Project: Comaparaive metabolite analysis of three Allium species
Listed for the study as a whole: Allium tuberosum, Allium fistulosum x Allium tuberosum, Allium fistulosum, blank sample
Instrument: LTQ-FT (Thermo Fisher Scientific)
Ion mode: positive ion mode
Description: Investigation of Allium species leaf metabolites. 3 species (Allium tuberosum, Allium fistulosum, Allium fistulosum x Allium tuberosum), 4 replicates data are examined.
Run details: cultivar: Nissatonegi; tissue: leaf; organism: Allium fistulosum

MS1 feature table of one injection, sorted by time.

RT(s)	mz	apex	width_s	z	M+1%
1675	537.149	2.3e4	26	-	-
1675	269.813	2.1e4	40	-	-
1677	355.139	4.0e4	16	-	-
1677	223.064	2.9e4	11	-	-
1677	1104.354	2.7e4	34	-	-
1677	539.625	2.6e4	27	-	-
1679	377.041	5.8e4	64	-	-
1679	362.018	4.5e4	12	-	-
1679	203.056	4.3e4	12	-	-
1681	224.012	7.1e4	21	-	-
1681	357.039	1.6e4	7	-	-
1682	215.849	1.9e4	15	-	-
1684	540.946	5.1e4	74	-	-
1684	269.809	2.0e4	27	-	-
1684	609.075	1.7e4	22	-	-
1684	195.088	1.7e4	53	-	-
1686	376.042	4.5e4	256	-	-
1686	810.845	1.3e4	76	-	-
1688	236.184	6.1e4	16	-	-
1688	609.260	5.6e4	90	-	-
1688	810.433	4.9e4	72	-	-
1688	745.057	1.5e4	13	-	-
1690	377.041	5.9e4	13	-	-
1690	610.067	3.0e4	16	-	-
1690	893.668	1.8e4	9	-	-
1692	142.097	3.9e4	18	-	-
1694	812.418	2.2e4	58	-	-
1695	818.912	1.4e4	24	-	-
1697	640.043	1.6e4	21	-	-
1699	224.012	8.5e4	26	-	-
1702	687.291	9.6e4	6	1	29
1702	377.041	5.9e4	11	-	-
1702	444.074	2.2e4	6	-	-
1702	818.412	1.9e4	32	-	-
1704	952.422	6.5e4	12	1	45
1704	344.141	3.2e4	8	-	-
1709	488.121	3.6e4	9	-	-
1709	419.441	2.1e4	17	-	-
1709	378.029	1.7e4	13	-	-
1710	142.097	4.8e4	15	-	-
1710	256.100	3.5e4	10	-	-
1710	811.389	1.7e4	10	-	-
1710	390.111	1.7e4	38	-	-
1712	382.029	1.9e4	24	-	-
1712	610.260	1.3e4	12	-	-
1714	282.101	7.9e4	26	-	-
1714	243.071	3.3e4	84	-	-
1714	576.099	2.4e4	22	-	-
1714	391.284	2.1e4	36	-	-
1714	215.849	1.5e4	12	-	-
1716	487.217	4.8e4	9	-	-
1716	242.074	3.6e4	14	-	-
1716	539.614	2.0e4	16	-	-
1718	419.190	2.4e4	16	-	-
1718	811.435	1.9e4	77	-	-
1719	552.079	5.5e4	9	-	-
1719	628.194	1.8e4	46	-	-
1719	480.157	1.4e4	10	-	-
1721	224.012	9.6e4	49	-	-
1721	1495.731	1.9e4	12	-	-
1723	811.376	2.0e4	42	-	-
1725	227.983	1.9e4	20	-	-
1726	401.039	3.7e4	20	-	-
1728	518.057	3.3e4	11	-	-
1728	264.090	3.0e4	91	-	-
1728	242.074	2.5e4	13	-	-
1728	470.357	1.6e4	14	-	-
1728	810.344	1.6e4	49	-	-
1730	811.919	7.7e4	726	-	-
1730	821.359	1.8e4	11	-	-
1730	418.065	1.6e4	11	-	-
1732	235.182	3.8e4	11	-	-
1732	539.619	2.6e4	110	-	-
1732	309.997	1.5e4	29	-	-
1734	1120.727	1.9e4	50	-	-
1734	378.029	1.4e4	36	-	-
1734	282.103	1.3e4	14	-	-
1735	539.610	2.0e4	22	-	-
1735	381.018	1.3e4	17	-	-
1737	269.812	1.9e4	95	-	-
1741	249.206	3.0e4	70	-	-
1741	308.000	2.2e4	20	-	-
1741	559.254	2.0e4	29	-	-
1741	554.176	1.7e4	44	-	-
1743	242.074	3.1e4	13	-	-
1745	142.097	4.2e4	52	-	-
1750	377.041	6.5e4	71	-	-
1750	810.374	5.2e4	568	2	78
1752	608.071	2.1e4	20	-	-
1754	628.193	1.8e4	16	-	-
1754	633.976	1.5e4	15	-	-
1756	224.012	9.1e4	9	-	-
1756	611.168	1.3e4	7	-	-
1759	537.149	2.0e4	20	-	-
1761	1118.721	7.3e4	462	-	-
1761	420.222	6.5e4	9	-	-
1761	1011.507	3.3e4	7	2	113
1761	380.036	1.7e4	31	-	-
1763	697.182	6.5e4	10	-	-
1763	859.304	5.4e4	7	-	-
1763	1011.468	2.8e4	7	1	54
1763	359.750	2.1e4	58	-	-
1764	419.441	2.4e4	36	-	-
1764	359.742	1.7e4	55	-	-
1766	242.074	3.8e4	40	-	-
1770	391.284	1.5e4	83	-	-
1770	182.985	1.4e4	13	-	-
1774	810.845	1.4e4	57	-	-
1775	628.194	1.7e4	52	-	-
1777	142.097	4.0e4	17	-	-
1777	308.000	2.1e4	29	-	-
1777	269.810	1.6e4	35	-	-
1777	610.259	1.4e4	67	-	-
1779	249.206	3.4e4	124	-	-
1779	241.076	3.2e4	11	-	-
1779	382.029	2.3e4	64	-	-
1779	415.017	1.5e4	24	-	-
1781	243.071	4.1e4	44	-	-
1783	223.064	4.5e4	32	-	-
1783	470.357	1.5e4	26	-	-
1783	610.303	1.4e4	91	-	-
1785	282.101	8.4e4	6	-	-
1785	903.234	6.2e4	9	1	45
1785	528.132	2.9e4	26	-	-
1785	380.036	1.5e4	13	-	-
1787	672.175	2.9e4	8	-	-
1787	1120.728	2.0e4	46	-	-
1788	811.304	7.4e4	8	-	-
1788	673.182	6.5e4	9	1	24
1788	810.433	4.6e4	53	-	-
1788	999.509	3.1e4	8	-	-
1788	258.088	2.4e4	9	-	-
1788	309.998	1.9e4	17	-	-
1790	142.097	3.9e4	17	-	-
1790	376.032	2.3e4	67	-	-
1790	640.043	2.0e4	22	-	-
1794	818.412	2.1e4	33	-	-
1794	640.097	2.1e4	32	-	-
1794	1495.723	1.8e4	9	-	-
1794	379.042	1.3e4	15	-	-
1798	264.090	3.0e4	72	-	-
1798	811.435	1.9e4	30	-	-
1798	812.420	1.9e4	17	-	-
1800	933.244	2.2e4	11	-	-
1800	241.071	1.8e4	71	-	-
1802	243.071	4.2e4	35	-	-
1802	142.097	3.8e4	24	-	-
1802	242.074	3.4e4	7	-	-
1803	315.088	1.6e4	19	-	-
1805	224.012	1.1e5	72	-	-
1805	269.813	1.7e4	30	-	-
1805	415.017	1.7e4	26	-	-
1807	541.281	2.3e4	77	-	-
1807	198.185	1.6e4	19	-	-
1811	223.064	4.5e4	15	-	-
1811	470.357	1.5e4	7	-	-
1813	609.260	6.1e4	146	-	-
1813	347.085	3.2e4	176	-	-
1813	376.028	3.1e4	304	-	-
1816	818.913	1.9e4	24	-	-
1816	811.383	1.4e4	27	-	-
1818	554.175	1.8e4	145	-	-
1822	142.097	3.7e4	7	-	-
1822	391.108	1.4e4	29	-	-
1824	359.750	2.1e4	56	-	-
1825	582.055	5.1e4	11	-	-
1829	215.848	1.4e4	16	-	-
1833	284.097	1.6e4	19	-	-
1835	223.064	5.0e4	45	-	-
1835	269.810	1.6e4	26	-	-
1835	579.118	1.5e4	11	-	-
1836	142.097	3.8e4	30	-	-
1842	224.012	1.0e5	15	-	-
1842	332.279	3.3e4	8	-	-
1842	811.436	1.4e4	13	-	-
1844	539.608	2.1e4	15	-	-
1844	309.997	1.7e4	51	-	-
1844	506.098	1.4e4	20	-	-
1846	382.029	2.7e4	24	-	-
1846	541.281	2.4e4	68	-	-
1846	376.032	2.0e4	53	-	-
1848	316.092	5.9e4	55	-	-
1848	812.418	2.6e4	58	-	-
1848	609.309	1.4e4	46	-	-
1850	1016.827	3.6e4	52	-	-
1850	539.616	2.1e4	44	-	-
1850	215.849	1.7e4	21	-	-
1851	539.626	2.0e4	30	-	-
1853	142.097	3.5e4	14	-	-
1853	433.011	1.4e4	18	-	-
1855	1017.579	7.6e4	42	-	-
1855	227.983	1.7e4	39	-	-
1857	535.051	2.3e4	18	-	-
1857	470.357	1.7e4	21	-	-
1859	391.108	1.6e4	18	-	-
1861	1017.078	7.6e4	50	-	-
1861	1017.830	5.1e4	27	-	-
1863	1017.329	8.6e4	50	-	-
1867	558.919	3.9e4	57	-	-
1867	283.100	2.4e4	27	-	-
1867	198.185	1.8e4	48	-	-
1867	1120.727	1.7e4	36	-	-
1869	224.012	1.1e5	33	-	-
1869	223.064	5.3e4	19	-	-
1869	1018.079	4.2e4	10	-	-
1871	818.412	2.7e4	31	-	-
1875	269.811	2.0e4	108	-	-
1875	611.168	1.7e4	53	-	-
1877	243.071	4.7e4	72	-	-
1877	223.064	4.6e4	10	-	-
1877	242.077	2.3e4	23	-	-
1877	227.983	1.4e4	23	-	-
1877	633.977	1.4e4	10	-	-
1879	379.038	8.5e4	468	-	-
1879	242.074	4.5e4	59	-	-
1879	332.279	4.1e4	17	-	-
1879	539.608	1.8e4	17	-	-
1879	714.551	1.8e4	17	-	-
1881	283.031	2.3e4	29	-	-
1882	566.168	4.0e4	8	-	-
1882	284.098	1.8e4	63	-	-
1884	223.064	4.0e4	8	-	-
1884	539.626	2.0e4	32	-	-
1884	506.099	2.0e4	33	-	-
1884	382.029	1.8e4	11	-	-
1884	559.254	1.7e4	8	-	-
1886	224.012	1.1e5	13	-	-
1890	469.353	5.2e4	161	-	-
1890	1123.677	2.2e4	110	-	-
1894	282.101	9.4e4	13	-	-
1894	505.099	3.7e4	114	-	-
1894	818.913	2.1e4	13	-	-
1894	419.191	1.7e4	9	-	-
1895	382.029	2.2e4	29	-	-
1895	633.977	1.6e4	70	-	-
1899	330.264	3.6e4	11	-	-
1899	249.206	2.7e4	20	-	-
1901	317.090	4.2e4	117	-	-
1901	266.232	3.7e4	134	-	-
1903	628.195	2.1e4	25	-	-
1905	243.071	5.3e4	16	-	-
1905	480.157	2.2e4	52	-	-
1905	818.411	1.7e4	38	-	-
1905	198.185	1.6e4	23	-	-
1910	332.279	1.1e5	9	-	-
1910	242.074	4.3e4	14	-	-
1910	283.031	3.6e4	16	-	-
1910	811.436	2.4e4	190	-	-
1910	359.742	1.9e4	20	-	-
1912	142.097	4.0e4	18	-	-
1912	608.071	3.6e4	93	-	-
1912	918.916	2.3e4	9	-	-
1912	309.997	1.7e4	11	-	-
1913	394.348	1.6e4	11	-	-
1915	315.089	1.8e4	66	-	-
1917	714.551	1.4e4	15	-	-
1919	376.042	4.4e4	61	-	-
1919	327.057	3.2e4	9	-	-
1919	682.090	1.9e4	38	-	-
1919	215.848	1.8e4	25	-	-
1919	378.029	1.8e4	85	-	-
1921	537.149	2.8e4	156	-	-
1921	541.281	2.4e4	34	-	-
1921	1132.736	1.4e4	11	1	103
1923	884.494	4.5e4	57	-	-
1923	884.092	2.2e4	13	-	-
1923	382.028	1.5e4	18	-	-
1924	224.012	1.0e5	7	-	-
1924	475.004	3.4e4	7	-	-
1924	810.344	1.9e4	16	-	-
1924	578.812	1.4e4	20	-	-
1926	609.261	5.9e4	26	-	-
1926	249.206	3.4e4	43	-	-
1926	812.418	2.5e4	36	-	-
1926	269.814	1.9e4	31	-	-
1928	884.895	3.4e4	55	-	-
1930	142.097	4.4e4	20	-	-
1930	918.914	1.7e4	22	-	-
1932	223.064	5.5e4	48	-	-
1932	884.694	4.9e4	50	-	-
1933	680.073	1.5e4	13	-	-
1935	235.028	5.8e4	11	-	-
1935	861.311	4.2e4	15	1	57
1935	258.965	2.8e4	20	-	-
1935	539.620	2.3e4	59	-	-
1935	382.029	2.1e4	15	-	-
1935	546.017	1.9e4	7	-	-
1935	393.990	1.9e4	15	-	-
1935	215.522	1.7e4	15	-	-
1935	506.098	1.7e4	20	-	-
1937	359.749	2.7e4	62	-	-
1937	449.264	1.4e4	9	-	-
1939	377.041	6.4e4	61	1	14
1939	235.028	4.7e4	11	-	-
1939	1495.727	1.8e4	19	-	-
1941	918.716	2.9e4	50	-	-
1941	918.314	2.1e4	22	-	-
1943	142.097	3.2e4	11	-	-
1945	918.514	3.8e4	11	-	-
1945	610.294	3.8e4	361	-	-
1945	242.074	3.1e4	17	-	-
1945	884.093	2.0e4	17	-	-
1945	539.629	1.9e4	8	-	-
1947	243.071	5.2e4	26	-	-
1947	884.293	3.9e4	51	-	-
1947	812.421	2.6e4	17	-	-
1947	382.029	1.8e4	26	-	-
1949	470.356	2.2e4	8	-	-
1949	309.998	1.4e4	15	-	-
1950	540.946	5.3e4	185	-	-
1950	475.004	1.8e4	21	-	-
1950	1124.678	1.7e4	45	-	-
1954	264.090	4.3e4	138	-	-
1954	215.849	1.7e4	9	-	-
1958	359.752	2.1e4	34	-	-
1960	241.070	1.9e4	17	-	-
1960	419.190	1.8e4	34	-	-
1960	610.260	1.6e4	11	-	-
1962	314.269	6.5e4	9	-	-
1963	241.071	2.1e4	69	-	-
1963	540.604	1.4e4	11	-	-
1963	224.008	1.4e4	41	-	-
1965	142.097	3.6e4	34	-	-
1965	449.266	3.2e4	28	-	-
1967	376.042	4.6e4	54	-	-
1967	612.288	1.3e4	21	-	-
1971	810.399	7.3e4	37	-	-
1971	505.099	3.5e4	122	-	-
1971	1123.677	1.8e4	40	-	-
1971	818.915	1.4e4	32	-	-
1973	242.074	4.8e4	55	-	-
1975	558.585	3.6e4	19	-	-
1975	359.746	2.3e4	49	-	-
1977	264.090	5.4e4	43	-	-
1977	317.090	4.6e4	78	-	-
1977	480.157	2.7e4	114	-	-
1977	609.241	1.6e4	46	-	-
1979	810.433	5.8e4	366	-	-
1979	198.185	1.7e4	36	-	-
1979	810.845	1.5e4	111	-	-
1981	327.057	2.4e4	13	-	-
1983	315.088	2.2e4	97	-	-
1983	561.231	1.7e4	7	-	-
1984	243.071	5.6e4	33	-	-
1984	314.272	2.5e4	10	-	-
1986	377.041	6.3e4	72	-	-
1986	258.966	1.9e4	9	-	-
1988	235.028	5.8e4	12	-	-
1988	253.038	5.2e4	10	-	-
1988	242.077	2.0e4	45	-	-
1989	142.097	3.3e4	27	-	-
1989	818.411	2.1e4	33	-	-
1991	578.311	2.2e4	72	-	-
1991	1495.730	1.9e4	11	-	-
1991	810.343	1.5e4	33	-	-
1993	539.620	2.6e4	25	-	-
1993	918.716	2.1e4	16	-	-
1993	315.086	2.0e4	76	-	-
1995	610.304	1.7e4	122	-	-
1997	359.750	2.6e4	26	-	-
1997	415.056	2.0e4	21	-	-
1997	1023.329	1.8e4	32	-	-
1999	810.934	4.6e4	630	-	-
1999	397.045	3.4e4	32	-	-
1999	382.029	2.2e4	46	-	-
2000	381.035	4.0e4	45	-	-
2000	376.032	2.5e4	46	-	-
2000	315.089	2.2e4	25	-	-
2000	1120.728	1.5e4	25	-	-
2002	242.074	5.2e4	25	-	-
2002	489.036	2.4e4	131	-	-
2002	359.741	1.8e4	25	-	-
2002	224.186	1.4e4	51	-	-
2004	475.004	2.7e4	22	-	-
2006	142.097	3.6e4	29	-	-
2006	235.177	1.9e4	44	-	-
2007	535.052	2.6e4	122	-	-
2007	682.089	2.1e4	28	-	-
2007	579.118	2.0e4	26	-	-
2009	327.057	3.9e4	5	-	-
2009	249.206	3.0e4	52	-	-
2011	558.585	3.5e4	28	-	-
2012	389.117	1.9e4	32	-	-
2014	1356.080	5.5e4	19	-	-
2014	540.947	4.5e4	21	-	-
2014	380.037	1.7e4	23	-	-
2016	236.184	5.9e4	135	-	-
2016	1030.293	2.9e4	14	-	-
2018	1355.413	5.6e4	22	1	76
2018	1030.541	3.7e4	14	-	-
2018	1017.061	3.2e4	9	-	-
2019	536.049	1.8e4	15	-	-
2021	1355.747	6.4e4	21	-	-
2021	315.089	2.6e4	39	-	-
2021	918.517	2.6e4	29	-	-
2023	242.074	5.4e4	10	-	-
2023	316.280	5.1e4	9	-	-
2023	1023.328	3.0e4	11	-	-
2023	682.090	2.1e4	20	-	-
2025	284.098	2.2e4	87	-	-
